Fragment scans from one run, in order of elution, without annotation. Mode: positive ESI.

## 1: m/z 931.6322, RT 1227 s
931.6325 100
929.6165 11
664.4566 1

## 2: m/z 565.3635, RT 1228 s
565.3635 100
309.2788 5
563.3555 4
563.8564 2
562.8527 2

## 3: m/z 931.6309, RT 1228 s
931.6328 100
929.6166 14
664.4554 1

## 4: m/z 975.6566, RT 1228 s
975.6573 100
973.6426 26
693.4032 1
309.2784 1
815.5507 1

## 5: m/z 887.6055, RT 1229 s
887.6069 100
885.5914 8

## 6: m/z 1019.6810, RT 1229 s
1019.6848 100
1017.6696 37
309.2806 2
737.4275 2

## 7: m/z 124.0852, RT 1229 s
124.0873 100
122.0968 29
83.0603 4
106.0654 3
79.0543 2

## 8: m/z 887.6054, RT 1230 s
887.6055 100
885.5905 13

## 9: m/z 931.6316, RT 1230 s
931.6317 100
929.6166 27

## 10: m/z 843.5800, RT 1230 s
843.5805 100
841.5643 6

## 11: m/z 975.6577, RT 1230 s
975.6572 100
973.6432 39
309.2782 2

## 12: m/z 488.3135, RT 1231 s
488.3132 100
486.3825 4

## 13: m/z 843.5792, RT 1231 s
843.5784 100
841.5641 9

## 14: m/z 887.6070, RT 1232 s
887.6046 100
885.5900 30
309.2767 1

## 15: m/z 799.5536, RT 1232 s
799.5530 100
664.4545 25
665.4551 9
797.5344 4
323.2954 3

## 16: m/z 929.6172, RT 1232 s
929.6163 100
309.2790 8
927.6066 7
187.1331 4

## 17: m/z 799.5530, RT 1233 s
799.5529 100
664.4553 23
665.4582 7
323.2947 7
797.5391 6
396.2173 2
309.2766 2

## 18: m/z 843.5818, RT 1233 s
843.5789 100
841.5630 27
323.2943 5

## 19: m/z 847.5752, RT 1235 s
847.5747 100
845.5867 11
844.5847 5

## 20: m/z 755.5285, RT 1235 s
755.5285 100
323.2947 8
309.2802 8
753.5084 7

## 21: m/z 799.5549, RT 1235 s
799.5528 100
664.4553 31
797.5385 26
665.4599 12
323.2946 11
309.2814 4

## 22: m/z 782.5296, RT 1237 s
724.4891 100
204.0400 37
725.4913 37
641.4152 19
309.2800 12
262.0819 11
84.0803 11
120.9664 10
726.4962 9
782.5347 9
764.5192 8
543.4380 8
642.4203 6
393.3003 5
69.0694 4
81.0699 4

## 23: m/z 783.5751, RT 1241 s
393.2980 100
413.2665 51
394.3010 21
414.2699 13
724.4872 7
395.3027 4
204.0400 3
725.4911 2
415.2726 2
309.2781 2
641.4172 2
301.1431 1
120.9659 1
262.0800 1

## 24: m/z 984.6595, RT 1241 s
984.6600 100
309.2799 4
982.6100 3
310.2830 2

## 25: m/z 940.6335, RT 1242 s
940.6315 100
938.5806 3

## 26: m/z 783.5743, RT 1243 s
393.2984 100
413.2671 48
394.3016 23
414.2704 14
724.4893 7
725.4919 3
395.3042 2
204.0396 2
415.2725 2
309.2803 2
84.0810 1
301.1411 1
641.4141 1
120.9654 1
781.5011 1

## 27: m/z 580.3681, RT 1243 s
580.3683 100
199.1338 3
309.2784 2
283.2646 2
578.3599 2

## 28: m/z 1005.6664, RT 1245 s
1005.6666 100
1003.6542 3
664.4567 2
887.5685 2
309.2786 2

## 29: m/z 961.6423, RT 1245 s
961.6411 100
959.6232 3
843.5408 1
309.2787 1

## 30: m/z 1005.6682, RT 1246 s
1005.6664 100
1003.6417 2
887.5670 2
664.4557 2

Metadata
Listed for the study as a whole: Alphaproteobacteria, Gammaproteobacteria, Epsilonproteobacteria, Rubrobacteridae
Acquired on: maXis
This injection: extract: acetone extract of biomass; material: bacterial cells; method: C18 reversed phase, positive ESI, maXis QToF
Study: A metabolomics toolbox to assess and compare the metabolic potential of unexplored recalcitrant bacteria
